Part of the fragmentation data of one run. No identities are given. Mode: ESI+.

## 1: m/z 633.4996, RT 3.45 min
165.160 : 0.02
196.059 : 0.03
353.273 : 0.01
462.735 : 0.01
592.557 : 0.01
615.601 : 0.02
617.330 : 0.01
618.464 : 0.01
629.660 : 0.01
630.640 : 0.01
631.604 : 0.01
633.503 : 1.00

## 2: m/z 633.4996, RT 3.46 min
95.085 : 0.04
111.117 : 0.06
123.122 : 0.02
139.105 : 0.03
179.172 : 0.01
219.002 : 0.01
219.212 : 0.01
281.054 : 0.01
281.244 : 0.01
288.252 : 0.02
323.244 : 0.01
323.294 : 0.02
341.154 : 0.02
341.301 : 0.03
363.364 : 0.01
536.351 : 0.03
557.970 : 0.01
615.587 : 0.03
633.505 : 1.00

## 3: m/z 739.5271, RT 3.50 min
81.032 : 0.01
95.085 : 0.01
483.295 : 0.01
497.305 : 0.02
635.540 : 0.01
723.561 : 0.01
739.535 : 1.00

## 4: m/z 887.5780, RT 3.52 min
59.061 : 0.01
151.073 : 0.01
449.238 : 0.01
465.687 : 0.01
574.507 : 0.01
577.512 : 0.01
604.485 : 0.01
670.787 : 0.01
761.281 : 0.01
867.790 : 0.01
885.027 : 0.01
887.589 : 1.00

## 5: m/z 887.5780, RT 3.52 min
124.119 : 0.03
195.099 : 0.02
222.115 : 0.02
289.251 : 0.01
352.896 : 0.01
422.320 : 0.01
503.316 : 0.02
523.474 : 0.01
563.415 : 0.01
602.438 : 0.02
631.439 : 0.02
686.629 : 0.01
714.592 : 0.01
788.558 : 0.01
800.699 : 0.01
827.764 : 0.02
828.748 : 0.01
829.739 : 0.01
853.709 : 0.01
871.456 : 0.01
885.820 : 0.01
887.586 : 1.00

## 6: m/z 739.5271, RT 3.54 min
57.068 : 0.04
312.291 : 0.02
483.290 : 0.02
488.056 : 0.01
497.305 : 0.02
591.699 : 0.01
608.520 : 0.02
735.388 : 0.01
735.952 : 0.02
739.533 : 1.00

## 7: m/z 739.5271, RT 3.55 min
59.057 : 0.02
60.053 : 0.05
97.029 : 0.09
101.092 : 0.06
157.120 : 0.01
243.080 : 0.01
283.262 : 0.03
311.296 : 0.02
355.062 : 0.01
431.375 : 0.02
485.310 : 0.05
498.311 : 0.01
503.477 : 0.02
537.222 : 0.01
583.560 : 0.03
605.437 : 0.03
607.395 : 0.03
635.520 : 0.02
667.994 : 0.01
734.929 : 0.01
736.570 : 0.01
739.538 : 1.00

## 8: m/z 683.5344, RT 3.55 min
101.072 : 1.00
102.075 : 0.12
262.081 : 0.05
350.351 : 0.20
355.062 : 0.06
424.338 : 0.08
431.268 : 0.02
629.355 : 0.05
683.537 : 0.52

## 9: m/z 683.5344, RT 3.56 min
57.030 : 0.19
57.068 : 0.19
59.045 : 0.05
59.058 : 0.32
71.083 : 0.17
101.068 : 1.00
145.059 : 0.10
154.085 : 0.11
191.062 : 0.11
249.174 : 0.19
298.282 : 0.11
342.310 : 0.07
347.224 : 0.13
361.226 : 0.19
416.356 : 0.02
462.277 : 0.12
474.316 : 0.08
605.420 : 0.06
612.639 : 0.04
625.596 : 0.08
642.531 : 0.03

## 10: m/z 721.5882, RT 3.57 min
154.086 : 0.01
721.595 : 1.00

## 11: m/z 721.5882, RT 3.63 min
283.268 : 0.02
322.977 : 0.01
429.089 : 0.01
661.529 : 0.01
718.600 : 0.01
719.563 : 0.01
721.596 : 1.00

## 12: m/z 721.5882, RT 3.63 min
182.890 : 0.01
284.187 : 0.01
323.215 : 0.01
437.314 : 0.01
449.970 : 0.02
468.375 : 0.01
526.340 : 0.01
558.632 : 0.01
717.448 : 0.01
717.957 : 0.01
718.015 : 0.01
721.594 : 1.00

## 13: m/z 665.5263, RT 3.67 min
384.255 : 0.01
594.788 : 0.01
665.534 : 1.00

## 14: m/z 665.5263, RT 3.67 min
283.271 : 0.01
373.286 : 0.02
661.217 : 0.01
665.531 : 1.00

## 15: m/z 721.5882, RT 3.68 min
59.058 : 0.02
60.081 : 0.01
437.351 : 0.01
519.350 : 0.01
717.273 : 0.01
718.820 : 0.01
721.596 : 1.00

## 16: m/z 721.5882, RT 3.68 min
55.052 : 0.02
59.060 : 0.01
721.594 : 1.00

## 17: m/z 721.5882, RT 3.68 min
59.059 : 0.02
121.103 : 0.01
281.940 : 0.01
321.233 : 0.01
387.182 : 0.01
423.301 : 0.02
438.342 : 0.01
559.310 : 0.01
651.553 : 0.02
665.539 : 0.01
707.812 : 0.02
718.116 : 0.01
718.718 : 0.01
721.593 : 1.00

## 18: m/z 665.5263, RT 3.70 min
440.153 : 0.02
553.332 : 0.01
609.367 : 0.01
661.843 : 0.01
662.573 : 0.01
663.481 : 0.01
665.533 : 1.00

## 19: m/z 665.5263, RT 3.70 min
123.936 : 0.02
496.252 : 0.01
497.267 : 0.01
498.278 : 0.01
532.115 : 0.01
552.316 : 0.02
552.357 : 0.01
553.333 : 0.03
600.046 : 0.01
609.339 : 0.01
609.398 : 0.03
609.417 : 0.02
610.383 : 0.02
650.981 : 0.01
665.531 : 1.00

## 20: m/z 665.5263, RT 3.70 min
57.072 : 0.11
283.260 : 0.02
290.210 : 0.03
303.175 : 0.05
328.081 : 0.02
383.776 : 0.01
385.150 : 0.03
440.204 : 0.04
441.197 : 0.05
441.219 : 0.03
441.264 : 0.01
442.216 : 0.04
496.257 : 0.03
497.260 : 0.03
497.283 : 0.04
553.332 : 0.06
556.337 : 0.02
665.527 : 1.00

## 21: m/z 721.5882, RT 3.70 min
59.061 : 0.35
60.054 : 0.06
425.322 : 0.01
465.809 : 0.01
588.010 : 0.01
717.236 : 0.01
719.293 : 0.01
721.594 : 1.00

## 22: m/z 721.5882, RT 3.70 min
59.061 : 0.74
60.053 : 0.05
226.159 : 0.02
721.594 : 1.00

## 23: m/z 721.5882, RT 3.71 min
59.061 : 1.00
60.062 : 0.19
60.081 : 0.03
61.083 : 0.04
455.386 : 0.03
571.718 : 0.02
721.598 : 0.68

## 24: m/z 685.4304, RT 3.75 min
685.439 : 1.00
685.548 : 0.02

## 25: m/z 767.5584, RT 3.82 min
511.334 : 0.82
525.334 : 0.62
525.372 : 1.00
526.022 : 0.31
736.433 : 0.31
762.716 : 0.31

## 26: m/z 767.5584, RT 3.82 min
85.025 : 0.22
341.310 : 0.28
467.373 : 0.26
483.288 : 1.00
495.390 : 0.43
511.336 : 0.52
701.369 : 0.76
715.658 : 0.16
763.053 : 0.13
763.979 : 0.15

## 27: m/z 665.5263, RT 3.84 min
226.943 : 0.01
609.383 : 0.03
610.389 : 0.01
665.533 : 1.00

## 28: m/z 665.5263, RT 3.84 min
356.342 : 0.01
551.219 : 0.01
553.332 : 0.01
554.333 : 0.01
608.410 : 0.01
608.710 : 0.01
610.391 : 0.02
665.531 : 1.00

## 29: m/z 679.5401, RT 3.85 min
675.550 : 0.01
677.069 : 0.02
677.429 : 0.01
677.533 : 0.02
677.600 : 0.01
679.548 : 1.00

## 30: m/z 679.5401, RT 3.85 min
311.287 : 0.05
323.126 : 0.04
661.520 : 0.03
677.096 : 0.02
677.483 : 0.01
679.545 : 1.00

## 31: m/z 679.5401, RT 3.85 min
57.032 : 0.02
155.098 : 0.01
254.250 : 0.01
312.297 : 0.07
313.295 : 0.05
363.108 : 0.01
511.249 : 0.04
512.252 : 0.01
513.231 : 0.01
567.295 : 0.03
641.401 : 0.01
666.885 : 0.02
677.978 : 0.02
679.544 : 1.00

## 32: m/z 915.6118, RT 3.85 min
248.126 : 0.01
279.150 : 0.01
660.455 : 0.01
911.192 : 0.01
912.205 : 0.01
912.536 : 0.01
915.620 : 1.00

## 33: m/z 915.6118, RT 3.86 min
140.069 : 0.01
166.104 : 0.01
317.197 : 0.01
660.368 : 0.01
913.051 : 0.01
915.622 : 1.00

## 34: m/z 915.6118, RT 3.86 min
57.032 : 0.01
140.036 : 0.01
277.213 : 0.01
309.281 : 0.01
324.061 : 0.01
345.241 : 0.01
423.271 : 0.02
517.457 : 0.01
529.330 : 0.01
558.500 : 0.01
617.493 : 0.01
630.475 : 0.01
634.441 : 0.01
637.484 : 0.01
659.380 : 0.01
660.370 : 0.01
677.369 : 0.01
696.881 : 0.01
845.604 : 0.01
853.770 : 0.01
886.718 : 0.01
915.620 : 1.00

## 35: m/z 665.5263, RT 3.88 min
412.309 : 0.01
609.402 : 0.01
610.014 : 0.01
648.126 : 0.01
661.550 : 0.01
661.646 : 0.01
662.180 : 0.01
662.972 : 0.01
665.531 : 1.00

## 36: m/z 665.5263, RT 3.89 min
57.068 : 0.08
58.035 : 0.06
202.083 : 0.10
311.297 : 0.06
346.160 : 0.06
412.689 : 0.06
440.336 : 0.01
441.206 : 0.04
496.288 : 0.06
497.267 : 0.04
498.270 : 0.04
504.410 : 0.03
551.324 : 0.02
552.328 : 0.05
553.322 : 0.06
553.347 : 0.12
553.535 : 0.02
607.264 : 0.01
608.406 : 0.04
609.394 : 0.03
665.532 : 1.00

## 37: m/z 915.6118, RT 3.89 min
57.071 : 0.03
167.175 : 0.01
291.891 : 0.01
699.822 : 0.01
725.371 : 0.01
731.568 : 0.01
816.085 : 0.01
819.981 : 0.01
912.214 : 0.01
915.622 : 1.00

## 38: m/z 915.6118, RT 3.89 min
142.065 : 0.01
154.082 : 0.01
157.129 : 0.01
179.154 : 0.01
323.829 : 0.01
340.266 : 0.01
371.093 : 0.01
475.380 : 0.01
564.428 : 0.01
631.443 : 0.01
759.684 : 0.01
855.740 : 0.01
856.781 : 0.01
883.823 : 0.01
911.995 : 0.01
913.029 : 0.01
915.619 : 1.00

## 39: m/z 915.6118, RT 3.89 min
57.035 : 0.01
95.084 : 0.01
111.113 : 0.01
135.115 : 0.01
157.117 : 0.01
184.980 : 0.01
303.223 : 0.01
309.276 : 0.01
389.328 : 0.01
501.302 : 0.01
636.467 : 0.01
657.470 : 0.01
659.453 : 0.02
660.081 : 0.01
691.531 : 0.01
706.646 : 0.01
771.558 : 0.01
899.870 : 0.01
915.619 : 1.00

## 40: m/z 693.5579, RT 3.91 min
183.134 : 0.02
623.300 : 0.01
693.565 : 1.00

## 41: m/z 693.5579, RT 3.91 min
410.429 : 0.01
437.335 : 0.01
558.051 : 0.01
693.566 : 1.00

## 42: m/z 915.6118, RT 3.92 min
164.983 : 0.02
325.318 : 0.01
631.421 : 0.01
831.639 : 0.01
880.999 : 0.01
910.241 : 0.01
911.794 : 0.01
915.620 : 1.00

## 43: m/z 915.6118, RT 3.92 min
57.035 : 0.01
252.124 : 0.01
631.309 : 0.01
701.699 : 0.01
812.516 : 0.01
873.154 : 0.01
911.825 : 0.01
915.618 : 1.00

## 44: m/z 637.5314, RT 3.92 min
277.136 : 0.01
281.045 : 0.01
299.071 : 0.01
542.406 : 0.01
621.572 : 0.01
633.830 : 0.01
635.206 : 0.01
637.537 : 1.00

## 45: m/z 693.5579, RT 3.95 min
451.330 : 0.01
693.567 : 1.00

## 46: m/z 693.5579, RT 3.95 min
57.071 : 0.02
148.028 : 0.01
245.130 : 0.01
283.251 : 0.01
435.335 : 0.02
690.560 : 0.01
693.564 : 1.00

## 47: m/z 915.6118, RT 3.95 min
875.148 : 0.01
910.690 : 0.01
914.096 : 0.01
915.621 : 1.00

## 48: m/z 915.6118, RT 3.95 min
139.113 : 0.01
513.570 : 0.01
591.497 : 0.01
631.334 : 0.01
658.467 : 0.01
659.789 : 0.01
701.598 : 0.01
901.846 : 0.01
911.221 : 0.01
915.622 : 1.00

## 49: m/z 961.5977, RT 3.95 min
101.069 : 0.04
429.081 : 0.01
449.761 : 0.01
651.634 : 0.01
734.403 : 0.02
863.445 : 0.03
902.601 : 0.01
902.796 : 0.02
907.741 : 0.01
956.443 : 0.01
956.571 : 0.01
958.041 : 0.01
959.066 : 0.01
961.607 : 1.00

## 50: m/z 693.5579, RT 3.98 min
238.142 : 0.01
252.000 : 0.04
690.314 : 0.03
693.560 : 1.00

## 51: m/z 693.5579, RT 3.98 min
631.612 : 0.01
677.285 : 0.03
677.608 : 0.04
679.410 : 0.03
689.143 : 0.02
693.565 : 1.00

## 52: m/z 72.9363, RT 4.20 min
56.117 : 0.16
56.939 : 0.48
72.934 : 1.00

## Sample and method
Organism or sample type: Antarctic bacteria
Acquired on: Agilent QTOF
Preparation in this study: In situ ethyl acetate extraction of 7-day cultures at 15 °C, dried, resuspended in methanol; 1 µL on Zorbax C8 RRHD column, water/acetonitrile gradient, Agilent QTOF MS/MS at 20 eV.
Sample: treatment: sodium nitroprusside (SNP)
Data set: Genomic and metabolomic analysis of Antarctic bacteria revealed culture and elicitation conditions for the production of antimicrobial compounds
